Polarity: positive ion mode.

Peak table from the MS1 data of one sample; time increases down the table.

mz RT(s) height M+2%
450.357 379 1.5e4 -
620.690 379 1.2e4 -
603.409 379 1.1e4 -
641.366 379 6.7e3 17
269.643 379 6.3e3 -
259.631 379 5.5e3 -
297.149 379 4.4e3 -
664.244 379 4.3e3 -
570.265 379 3.8e3 -
327.120 379 3.2e3 -
648.463 379 3.1e3 -
725.556 379 2.6e3 -
318.614 380 7.1e3 -
318.118 380 6.4e3 -
475.215 380 5.3e3 -
277.665 380 4.9e3 -
366.336 380 1.3e4 -
528.314 380 8.6e3 -
559.382 380 1.6e4 -
528.824 380 3.0e3 -
354.287 380 2.7e3 -
576.655 381 1.8e4 -
299.169 381 4.0e3 -
570.354 381 3.1e3 -
606.307 381 6.8e3 -
272.666 381 2.9e3 -
515.356 381 2.0e4 -
532.618 381 1.6e4 -
553.311 381 9.3e3 -
322.631 381 4.1e3 -
516.381 382 8.8e3 -
488.583 382 7.7e3 -
437.204 382 7.0e3 -
231.910 382 3.9e3 -
233.190 382 3.0e3 -
509.285 382 8.9e3 12
472.358 383 1.1e4 -
315.180 383 4.6e3 -
449.502 383 2.9e3 -
255.144 383 2.8e3 -
273.914 383 2.7e3 -
271.151 383 9.4e3 -
239.966 383 8.7e3 -
465.260 383 7.2e3 -
384.287 383 5.5e3 -
435.807 383 3.2e3 -
121.064 383 2.6e3 -
428.333 383 1.0e4 -
405.463 383 7.2e3 -
356.278 383 6.2e3 -
377.209 383 4.1e3 -
227.127 383 3.2e3 -
317.209 384 1.9e4 -
184.003 384 9.1e3 -
435.309 384 6.2e3 -
277.216 384 3.9e3 -
257.975 384 2.7e3 -
231.907 384 4.6e3 -
530.321 384 3.8e3 -
303.231 384 1.3e4 -
327.252 384 4.0e3 -
217.104 384 3.9e3 -
359.190 384 3.0e3 -
408.291 385 6.3e3 10
327.246 385 4.4e3 -
430.277 385 3.3e3 -
229.139 385 3.0e3 -
572.370 385 2.8e3 -
257.979 385 2.9e3 -
316.230 386 1.1e4 -
329.247 386 4.6e3 -
305.246 386 5.5e3 -
165.987 386 4.3e3 -
581.250 386 3.7e3 -
301.608 386 5.6e3 -
536.228 386 5.2e3 -
586.243 386 3.6e3 -
268.633 386 3.5e3 -
125.087 386 3.3e3 -
587.161 386 2.8e3 -
498.230 387 7.8e3 -
251.642 387 6.6e3 -
308.294 387 4.5e3 -
268.636 387 3.5e3 -
564.262 387 3.1e3 -
354.288 387 2.6e3 -
470.384 387 8.3e3 -
459.245 387 5.9e3 -
457.201 387 5.4e3 -
435.215 387 2.7e3 -
284.330 388 1.7e4 -
539.276 388 3.7e3 -
782.564 388 3.1e3 -
629.313 388 1.8e4 -
478.274 388 9.1e3 -
725.554 388 5.7e3 -
644.263 388 4.7e3 -
475.413 388 4.1e3 -
522.883 388 1.7e4 -
272.666 388 1.7e4 -
